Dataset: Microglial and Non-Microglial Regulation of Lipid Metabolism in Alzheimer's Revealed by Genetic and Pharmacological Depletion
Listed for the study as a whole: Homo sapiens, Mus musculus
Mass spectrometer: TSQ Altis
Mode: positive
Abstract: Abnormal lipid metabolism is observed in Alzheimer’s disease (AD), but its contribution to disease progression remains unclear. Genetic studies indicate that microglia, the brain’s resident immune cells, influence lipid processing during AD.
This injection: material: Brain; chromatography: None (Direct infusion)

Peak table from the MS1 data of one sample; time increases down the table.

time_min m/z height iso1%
0.56 890.7 3.3e5 -
0.57 633.2 5.2e5 -
0.57 616.4 3.8e5 -
0.57 884.6 3.5e5 -
0.57 909.1 3.5e5 -
0.57 984.9 3.5e5 -
0.57 615.5 3.4e5 -
0.57 919.4 3.4e5 -
0.57 889.4 3.4e5 -
0.57 602.7 3.3e5 -
0.58 648.5 7.6e5 40
0.58 901.6 4.6e5 -
0.58 778.8 4.2e5 -
0.58 828.6 3.9e5 -
0.58 952.4 3.6e5 -
0.58 635.9 3.4e5 -
0.58 934.5 3.3e5 -
0.58 530.8 3.3e5 -
0.59 542.2 4.7e5 -
0.59 605.4 4.5e5 -
0.59 509.6 4.5e5 -
0.59 541.3 4.0e5 -
0.59 622.8 3.5e5 -
0.59 880.1 3.5e5 -
0.59 559.4 5.7e5 -
0.59 779.9 4.6e5 -
0.59 914.5 4.3e5 -
0.59 661.2 4.3e5 -
0.59 561.4 4.1e5 -
0.59 968.5 3.9e5 -
0.59 508.5 3.8e5 -
0.59 831.0 3.5e5 -
0.60 697.4 7.0e5 -
0.60 564.7 6.8e5 -
0.60 847.5 6.3e5 -
0.60 976.7 3.3e5 -
0.61 676.3 4.1e5 -
0.61 867.6 4.0e5 -
0.61 888.0 3.8e5 -
0.61 603.9 3.8e5 -
0.61 989.2 3.8e5 -
0.61 579.7 3.8e5 -
0.61 514.6 3.6e5 -
0.61 663.6 3.6e5 -
0.61 524.6 3.6e5 -
0.61 882.9 3.6e5 -
0.61 601.7 3.5e5 -
0.61 699.5 3.3e5 -
0.61 673.2 3.3e5 -
0.62 550.3 9.0e5 -
0.62 746.5 6.6e5 -
0.62 821.6 6.5e5 -
0.62 628.3 5.5e5 -
0.62 916.6 4.3e5 -
0.62 516.1 4.2e5 -
0.62 895.2 4.0e5 -
0.62 691.5 3.9e5 -
0.62 979.0 3.5e5 -
0.63 684.2 5.0e5 -
0.63 967.6 4.0e5 -
0.63 703.5 3.9e5 -
0.63 623.3 3.7e5 -
0.64 871.6 6.3e5 68
0.64 553.3 5.5e5 -
0.64 598.0 4.1e5 -
0.64 937.6 3.8e5 -
0.64 921.0 3.7e5 -
0.64 520.8 3.3e5 -
0.64 757.5 6.4e5 -
0.64 944.7 6.2e5 -
0.64 586.2 4.8e5 -
0.64 617.0 4.5e5 -
0.64 638.8 3.7e5 -
0.64 707.2 3.4e5 -
0.64 915.8 3.4e5 -
0.65 595.3 9.1e5 -
0.65 657.6 5.9e5 -
0.65 652.4 5.3e5 -
0.65 859.1 5.1e5 -
0.65 656.1 5.0e5 -
0.65 773.1 4.7e5 -
0.65 587.9 4.7e5 -
0.65 875.4 3.4e5 -
0.65 989.6 3.3e5 -
0.66 734.5 9.1e5 -
0.66 733.4 6.0e5 -
0.66 953.5 4.6e5 -
0.66 778.2 3.9e5 -
0.66 967.2 3.7e5 -
0.66 577.1 3.6e5 -
0.66 924.4 3.5e5 -
0.66 571.8 3.3e5 -
0.66 704.2 3.3e5 -
0.67 762.2 6.3e5 -
0.67 826.7 4.2e5 -
0.67 972.8 4.0e5 -
0.67 527.1 3.9e5 -
0.67 559.9 3.7e5 -
0.67 602.2 3.5e5 -
0.67 563.7 3.4e5 -
